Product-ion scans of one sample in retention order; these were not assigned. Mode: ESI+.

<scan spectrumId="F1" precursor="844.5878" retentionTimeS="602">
<x>844.588 842.589 796.536 795.546 738.516 737.507 680.471 679.463 621.419 563.384 506.341 505.336 447.295 445.284 390.258 389.257 337.105 273.198 233.181 186.126 175.137 157.105 117.091 115.081 99.083</x>
<intensity>100 1 1 1 1 2 1 2 2 2 1 2 2 1 1 2 1 1 1 1 1 1 1 1 1</intensity>
</scan>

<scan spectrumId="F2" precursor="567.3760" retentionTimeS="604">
<x>564.374 505.346 467.818 448.310 447.295 438.290 389.256 380.247 371.748 351.229 314.205 310.310 282.282 262.138 261.138 249.069 233.174 233.108 232.116 204.089 203.093 184.076 175.135 175.072 174.073 157.112 155.079 117.094 87.047</x>
<intensity>18 24 18 20 57 19 43 35 24 26 23 56 76 27 40 38 20 33 65 20 100 23 28 26 55 23 21 42 18</intensity>
</scan>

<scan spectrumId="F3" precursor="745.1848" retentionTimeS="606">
<x>745.182 563.385 496.842 438.290 117.092</x>
<intensity>100 4 4 5 6</intensity>
</scan>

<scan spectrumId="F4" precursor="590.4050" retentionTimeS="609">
<x>590.403 588.714 438.296 337.113 209.031 175.069 174.073 117.092</x>
<intensity>100 2 3 2 2 2 6 2</intensity>
</scan>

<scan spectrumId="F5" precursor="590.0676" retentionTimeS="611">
<x>590.069 563.385 505.336 447.301 438.295 389.249 313.205 307.112 261.138 251.060 249.066 233.113 232.116 203.095 175.130 174.073 155.078 154.060 117.095 115.077</x>
<intensity>100 1 1 2 1 2 1 1 2 1 2 1 2 3 1 3 1 1 1 1</intensity>
</scan>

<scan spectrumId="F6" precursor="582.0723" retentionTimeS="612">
<x>579.354 563.378 525.353 506.339 505.339 503.324 496.835 496.333 487.325 467.810 467.312 448.298 447.297 445.280 438.791 438.289 429.285 409.770 409.271 400.263 389.254 380.751 380.249 371.244 351.729 351.231 342.221 331.210 322.207 313.204 233.176 186.125 175.135 157.106 117.092 115.076</x>
<intensity>36 47 18 17 48 18 18 36 22 39 59 25 100 33 31 61 20 34 72 19 84 22 75 27 21 32 21 27 21 39 24 26 27 21 39 31</intensity>
</scan>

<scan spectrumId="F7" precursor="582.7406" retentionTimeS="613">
<x>579.356 563.379 558.019 554.370 525.855 525.360 506.342 505.341 503.326 496.836 496.332 467.817 467.313 448.297 447.296 438.794 438.291 409.773 409.269 408.262 400.262 389.254 387.237 380.751 380.247 379.239 371.245 351.229 342.222 331.211 313.201 186.124 175.133 157.105 117.092 115.078</x>
<intensity>19 43 27 19 20 27 26 72 33 19 51 38 60 34 100 33 86 55 89 21 19 92 21 33 73 22 37 47 20 38 41 19 31 28 60 36</intensity>
</scan>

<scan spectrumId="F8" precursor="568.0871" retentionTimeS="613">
<x>425.322 367.278 327.344 311.316 310.313 309.233 291.222 282.285 233.178 215.151 175.134 166.131 158.125 157.123 137.106 118.097 117.092 116.080 115.077 108.087 101.100 99.082 97.066 88.051 87.047 79.067 59.053</x>
<intensity>4 6 6 5 8 7 5 5 18 4 69 5 5 22 8 9 100 6 28 15 7 35 8 4 40 6 10</intensity>
</scan>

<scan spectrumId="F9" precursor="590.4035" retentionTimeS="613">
<x>590.403 563.383 506.345 505.343 481.229 467.311 447.296 438.289 429.278 365.147 291.159 262.137 251.063 249.065 249.044 247.051 233.117 232.110 209.034 204.093 203.088 175.070 174.069 155.083 117.093 99.083</x>
<intensity>100 1 1 1 1 1 2 1 1 1 1 1 1 1 1 2 2 1 1 2 1 1 1 2 1 1</intensity>
</scan>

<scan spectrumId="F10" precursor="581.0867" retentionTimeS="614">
<x>579.355 563.384 554.376 525.356 506.338 505.337 503.325 496.834 496.332 467.816 467.312 448.304 447.296 445.283 438.795 438.290 437.282 429.286 409.772 409.269 400.260 390.254 389.253 380.748 380.251 371.244 351.227 342.223 331.208 322.206 313.198 233.177 186.124 175.135 117.093 115.076</x>
<intensity>43 33 22 28 20 71 16 30 44 27 50 16 100 23 33 77 19 27 43 83 17 17 82 28 64 37 40 17 36 15 35 16 26 30 39 25</intensity>
</scan>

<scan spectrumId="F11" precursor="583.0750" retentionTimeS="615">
<x>563.380 558.019 545.370 525.855 525.354 505.338 503.323 496.838 496.336 468.317 467.814 467.313 448.303 447.296 445.281 438.793 438.289 429.285 409.769 409.270 390.256 389.253 387.234 380.753 380.248 371.241 351.227 342.224 331.210 313.202 186.124 175.132 174.072 157.105 117.092 115.077</x>
<intensity>29 30 17 16 30 57 15 20 39 16 28 55 19 100 21 33 54 22 24 60 18 81 18 25 50 33 39 19 29 32 22 23 17 18 37 17</intensity>
</scan>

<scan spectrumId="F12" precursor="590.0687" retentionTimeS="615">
<x>590.070 588.398 563.368 539.290 505.341 481.234 467.310 447.294 423.190 389.255 380.248 371.247 365.144 307.102 291.155 262.130 261.137 251.060 249.065 247.048 233.114 232.113 207.017 204.092 203.095 174.075 155.081 117.093 115.076</x>
<intensity>100 1 1 1 2 2 1 2 1 2 1 1 1 1 1 1 1 1 2 1 1 3 1 3 2 5 2 2 1</intensity>
</scan>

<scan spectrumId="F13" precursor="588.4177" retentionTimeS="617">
<x>586.045 563.379 559.022 558.021 539.276 505.329 483.242 447.298 438.291 389.255 307.104 262.133 261.139 249.064 233.114 232.114 203.090 186.126 175.133 175.071 174.071 155.081 115.079</x>
<intensity>31 27 22 100 30 18 19 25 19 28 19 19 22 30 31 52 77 18 17 37 51 43 21</intensity>
</scan>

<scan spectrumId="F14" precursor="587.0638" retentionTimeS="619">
<x>558.020 554.877 539.275 503.321 475.995 467.816 448.304 447.299 438.791 425.180 409.279 389.257 342.723 328.188 262.134 261.140 233.184 233.114 232.115 203.095 175.133 175.069 174.074 157.121 155.077 117.094 115.074 97.067 87.045</x>
<intensity>100 13 14 17 21 14 14 13 23 12 15 23 12 12 13 15 14 13 29 32 22 15 29 17 25 30 16 12 12</intensity>
</scan>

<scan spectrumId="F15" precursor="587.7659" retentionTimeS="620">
<x>586.060 559.025 558.021 233.175 203.095 175.132 175.071 157.123 117.092 115.075 108.088 99.083 87.049</x>
<intensity>58 23 100 29 26 56 15 17 78 39 26 41 14</intensity>
</scan>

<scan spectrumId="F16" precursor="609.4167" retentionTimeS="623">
<x>609.416 563.382 525.854 505.338 496.333 487.337 467.310 447.302 438.797 438.288 429.287 423.181 409.266 389.258 380.250 371.239 365.142 351.231 261.143 249.067 232.115 209.033 204.092 203.098 175.132 175.073 174.073 155.079 117.091</x>
<intensity>100 2 1 3 1 1 1 2 1 1 1 1 1 2 1 1 1 1 1 1 2 1 1 2 1 1 3 1 2</intensity>
</scan>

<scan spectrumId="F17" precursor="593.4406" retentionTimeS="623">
<x>591.067 590.740 590.400 590.069 564.386 563.381 561.363 506.343 505.335 503.323 448.298 447.295 445.280 429.283 390.253 389.253 387.236 371.244 331.212 313.200 291.216 233.175 195.149 186.128 175.133 166.129 159.140 157.123 137.109 118.095 117.091 115.077 108.087 99.081 87.046 79.066</x>
<intensity>15 28 48 45 15 41 16 18 57 19 17 67 24 16 12 54 14 21 17 16 13 25 13 18 67 31 13 57 45 13 84 57 100 33 39 12</intensity>
</scan>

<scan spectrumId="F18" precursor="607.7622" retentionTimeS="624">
<x>564.386 563.374 539.274 506.342 505.340 503.330 496.346 481.236 467.316 447.299 445.278 438.285 409.767 409.268 389.251 380.249 371.233 365.146 261.138 233.113 232.116 215.146 204.088 203.092 186.128 175.133 175.068 174.072 155.076 115.079</x>
<intensity>25 32 29 31 55 22 23 23 27 84 22 27 25 33 26 36 22 24 22 29 64 25 28 53 23 25 29 100 51 22</intensity>
</scan>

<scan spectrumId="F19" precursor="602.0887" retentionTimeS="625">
<x>563.381 554.372 545.369 525.350 506.343 505.335 503.325 496.834 496.332 467.812 467.313 448.292 447.296 445.283 439.294 438.794 438.291 429.282 409.773 409.271 408.263 389.253 387.238 380.749 380.247 371.243 351.226 342.224 331.213 313.201 233.176 186.125 175.134 157.106 117.092 115.076</x>
<intensity>29 23 18 34 19 52 27 26 58 42 62 22 98 18 16 39 81 24 37 85 20 100 16 35 63 39 31 17 18 26 27 27 33 18 59 18</intensity>
</scan>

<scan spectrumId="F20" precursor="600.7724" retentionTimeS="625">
<x>563.378 554.371 525.860 525.353 505.338 503.321 496.836 496.333 495.324 467.813 467.312 448.295 447.295 445.281 438.792 438.292 429.287 409.768 409.269 408.261 389.252 387.235 380.752 380.247 371.244 351.225 342.223 331.213 313.200 233.177 186.125 175.135 157.124 157.103 117.092 115.076</x>
<intensity>34 15 16 37 38 18 35 54 14 32 61 21 100 18 33 68 21 23 76 19 81 13 23 57 25 36 20 23 40 22 22 31 13 17 42 14</intensity>
</scan>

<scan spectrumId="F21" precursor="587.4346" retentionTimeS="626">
<x>558.017 367.273 309.232 291.216 234.181 233.174 176.138 175.134 166.130 157.123 137.108 118.097 117.092 115.077 108.087 101.096 101.062 99.081 97.064 87.046 81.073 79.067 59.053</x>
<intensity>24 7 4 6 6 21 6 41 3 28 6 8 100 26 16 3 6 25 3 34 4 7 12</intensity>
</scan>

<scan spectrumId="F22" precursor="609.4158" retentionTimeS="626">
<x>609.416 597.311 563.377 539.279 525.357 505.337 467.307 447.296 438.291 409.768 409.272 389.255 380.247 365.147 342.222 313.202 262.135 261.135 249.062 233.113 232.116 209.038 204.094 203.095 175.134 175.069 174.074 157.107 155.081 115.079</x>
<intensity>100 1 2 1 1 2 1 2 1 1 1 2 1 1 1 1 1 1 1 1 2 1 1 1 1 1 3 1 2 1</intensity>
</scan>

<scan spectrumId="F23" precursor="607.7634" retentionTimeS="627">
<x>604.429 563.378 539.281 525.357 505.337 496.332 467.311 448.297 447.298 438.290 429.279 409.776 409.269 389.253 365.150 290.154 262.137 261.132 251.061 249.062 233.113 232.114 204.092 203.094 175.134 175.069 174.075 155.080 117.091</x>
<intensity>26 66 31 38 56 42 56 26 100 60 25 25 29 64 26 36 36 56 24 26 38 82 31 97 35 35 98 77 39</intensity>
</scan>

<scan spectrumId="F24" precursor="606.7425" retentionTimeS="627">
<x>563.378 539.274 525.855 525.354 506.340 505.335 503.320 496.830 496.329 481.238 467.313 447.296 438.791 438.291 409.778 409.270 389.248 380.248 365.148 331.210 313.202 261.136 249.066 247.049 233.112 232.116 204.091 203.095 175.069 174.073 155.076 117.091</x>
<intensity>51 22 22 26 35 65 24 23 25 24 55 62 34 47 33 55 48 54 37 34 29 50 51 28 36 79 41 100 49 92 28 64</intensity>
</scan>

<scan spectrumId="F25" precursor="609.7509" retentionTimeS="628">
<x>609.751 564.385 563.385 525.351 505.341 496.336 467.818 467.324 447.299 438.291 429.284 409.270 390.260 389.256 380.238 290.160 261.134 249.067 233.113 232.116 209.034 204.094 203.094 186.122 175.134 175.072 174.073 155.080 117.092 115.075</x>
<intensity>100 1 2 1 2 1 1 1 3 1 1 1 1 1 1 1 1 1 1 1 1 1 1 1 1 1 1 1 1 1</intensity>
</scan>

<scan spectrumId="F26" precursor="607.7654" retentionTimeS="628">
<x>597.318 563.380 525.353 505.338 496.339 467.317 447.298 438.291 409.769 409.264 389.256 380.249 367.143 365.148 331.212 313.203 290.155 262.134 261.137 251.063 249.068 233.117 232.116 204.091 203.094 175.134 175.071 174.072 155.081 117.090</x>
<intensity>33 55 29 62 30 28 79 71 31 42 48 35 22 23 29 29 27 25 41 22 53 43 98 44 100 28 34 90 73 42</intensity>
</scan>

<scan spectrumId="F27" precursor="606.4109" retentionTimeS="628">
<x>603.411 564.385 563.380 506.343 505.339 497.340 496.833 496.334 468.316 467.810 447.297 439.297 438.794 438.290 410.276 409.771 409.271 390.255 389.252 380.250 351.224 331.208 290.160 261.137 249.067 233.116 232.115 204.094 203.097 175.134 175.072 174.074 161.083 155.080 117.091 99.083</x>
<intensity>31 25 33 42 59 26 24 45 29 28 100 30 37 42 33 34 67 24 45 30 26 31 25 45 37 31 72 27 50 45 39 74 28 56 33 26</intensity>
</scan>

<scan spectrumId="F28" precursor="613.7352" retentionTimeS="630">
<x>611.419 611.385 611.086 610.755 610.419 610.085 609.749 563.381 505.328 481.233 447.295 389.251 365.150 307.101 249.061 247.054 209.033 203.096 174.071 115.076</x>
<intensity>7 6 17 41 100 63 10 7 9 4 7 5 5 4 6 6 5 4 5 10</intensity>
</scan>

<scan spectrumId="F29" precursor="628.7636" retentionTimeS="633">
<x>628.762 626.305 625.391 625.036 621.425 563.382 506.333 505.342 467.313 447.302 409.267 351.233 249.068 204.092 203.094 175.133 155.078 117.092 115.078</x>
<intensity>100 2 2 3 3 3 2 2 2 3 2 2 2 3 3 3 2 2 2</intensity>
</scan>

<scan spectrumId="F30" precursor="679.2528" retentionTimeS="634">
<x>677.405 367.143 366.144 365.138 338.113 337.105 290.877 288.883</x>
<intensity>6 4 28 100 14 47 3 6</intensity>
</scan>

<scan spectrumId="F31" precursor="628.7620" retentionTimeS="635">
<x>628.764 625.034 621.426 563.382 525.349 505.342 496.335 487.332 467.307 447.296 438.287 437.280 409.270 389.251 380.247 351.224 286.889 249.062 247.053 233.177 232.112 209.035 204.093 203.092 175.074 157.124 157.105 117.091</x>
<intensity>100 1 2 3 1 2 2 1 2 2 2 1 1 3 1 2 1 1 1 1 2 1 1 2 1 2 1 1</intensity>
</scan>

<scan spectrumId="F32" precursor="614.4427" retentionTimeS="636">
<x>564.379 563.377 561.362 506.344 505.339 504.327 503.321 487.327 448.295 447.295 445.277 429.286 390.267 389.254 387.241 371.244 331.215 329.203 313.205 255.157 233.175 224.171 203.092 195.148 175.134 166.128 157.122 137.108 117.092 115.076 108.088 99.082 97.067 87.046 79.066 59.053</x>
<intensity>10 35 11 12 43 9 20 12 10 47 14 16 8 46 17 18 13 8 17 12 23 13 9 12 51 29 43 29 63 45 100 33 10 26 21 8</intensity>
</scan>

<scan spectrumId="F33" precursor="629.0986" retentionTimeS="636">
<x>629.098 622.423 621.427 563.379 561.372 505.336 503.315 496.838 496.334 495.323 481.238 467.817 467.310 447.295 438.289 409.271 389.259 380.247 351.227 286.885 262.134 261.137 233.112 232.116 204.092 186.127 175.136 174.072 157.123 155.077 117.090 115.078</x>
<intensity>100 1 2 2 1 3 1 1 1 1 1 1 1 3 2 1 2 2 2 1 1 1 1 1 1 1 2 1 1 1 2 1</intensity>
</scan>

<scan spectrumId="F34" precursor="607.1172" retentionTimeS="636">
<x>447.293 291.223 233.176 232.113 215.140 175.133 157.125 137.107 118.096 117.092 115.077 108.087 101.059 99.081 87.046 59.053</x>
<intensity>7 9 17 6 6 41 24 10 9 100 25 19 9 35 20 10</intensity>
</scan>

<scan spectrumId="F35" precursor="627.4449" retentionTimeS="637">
<x>625.043 624.380 624.039 622.428 621.422 563.379 554.386 542.013 539.277 525.355 505.337 496.830 496.338 467.812 467.307 447.292 438.792 438.291 409.268 389.250 380.247 371.241 351.226 261.131 232.117 203.095 186.127 175.134 174.072 155.082 117.093 115.074</x>
<intensity>19 5 100 4 5 8 3 9 5 5 6 5 5 3 5 8 3 3 10 7 4 3 3 4 8 9 4 4 10 4 4 4</intensity>
</scan>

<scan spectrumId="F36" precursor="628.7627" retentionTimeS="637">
<x>628.764 621.420 563.380 554.370 505.336 503.324 496.335 467.313 448.298 447.297 438.792 438.293 409.772 409.268 389.255 380.751 380.246 371.242 351.223 331.209 313.203 261.135 249.063 247.051 233.178 233.112 232.116 203.094 175.132 174.073 117.091 115.077</x>
<intensity>100 2 2 1 2 1 1 2 1 3 1 2 1 2 2 1 2 1 1 1 1 1 1 1 1 1 2 2 1 2 1 2</intensity>
</scan>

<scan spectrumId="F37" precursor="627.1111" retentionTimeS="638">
<x>625.038 624.387 624.037 623.033 621.424 563.380 560.021 554.367 542.013 541.015 525.359 505.341 496.835 496.333 467.820 467.310 447.296 445.281 438.788 438.293 409.267 408.265 389.255 380.247 371.244 351.230 313.201 261.133 249.064 232.115 203.095 175.135 175.073 174.074 155.081</x>
<intensity>13 3 100 12 8 6 3 3 14 3 3 7 4 4 5 8 10 3 3 9 4 3 10 6 4 3 4 4 4 6 9 4 4 7 6</intensity>
</scan>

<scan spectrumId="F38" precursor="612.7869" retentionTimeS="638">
<x>610.085 609.749 609.417 564.385 563.382 561.365 506.341 505.339 487.321 448.299 447.295 445.282 429.280 390.259 389.253 387.237 371.244 331.213 313.200 291.217 255.157 233.174 195.150 186.126 176.136 175.134 166.129 157.122 137.108 117.092 115.076 108.087 99.082 87.046 81.031 59.053</x>
<intensity>27 40 23 14 39 10 18 57 12 15 63 12 10 18 34 16 24 21 16 12 17 41 20 20 12 69 36 51 54 86 50 100 41 27 11 11</intensity>
</scan>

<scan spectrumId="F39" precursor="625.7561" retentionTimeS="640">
<x>624.038 623.381 623.035 622.032 621.423 563.381 559.022 558.018 542.012 541.012 540.009 505.333 478.990 477.993 476.997 475.996 457.992 456.992 455.989 447.299 438.290 415.973 413.981 409.770 409.268 395.968 393.974 389.256 353.957 351.962 331.954 291.939 289.947 287.949 232.114 203.095</x>
<intensity>18 1 100 95 1 2 3 6 2 9 14 1 3 7 2 4 1 1 4 2 2 3 4 2 2 1 4 2 2 2 2 2 2 1 1 2</intensity>
</scan>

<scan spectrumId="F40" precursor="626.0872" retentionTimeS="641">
<x>624.038 623.388 623.036 622.034 621.422 563.380 559.020 558.020 542.012 541.013 540.010 505.338 496.832 496.335 478.993 477.995 477.000 467.811 447.296 438.791 438.292 415.971 409.770 409.270 394.978 389.255 380.250 351.230 331.210 232.113 203.094 175.133 155.080 117.091</x>
<intensity>19 1 100 10 2 2 2 1 1 9 3 2 1 1 2 2 2 1 2 1 1 1 1 1 1 2 1 1 1 1 2 1 1 1</intensity>
</scan>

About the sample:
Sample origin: Homo sapiens
Acquired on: maXis
Preparation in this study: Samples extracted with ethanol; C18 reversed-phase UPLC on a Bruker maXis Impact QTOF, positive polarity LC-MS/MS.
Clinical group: healthy late preterm infant
Material: skin swab
Method: C18 RP-UPLC maXis Impact positive mode
Repository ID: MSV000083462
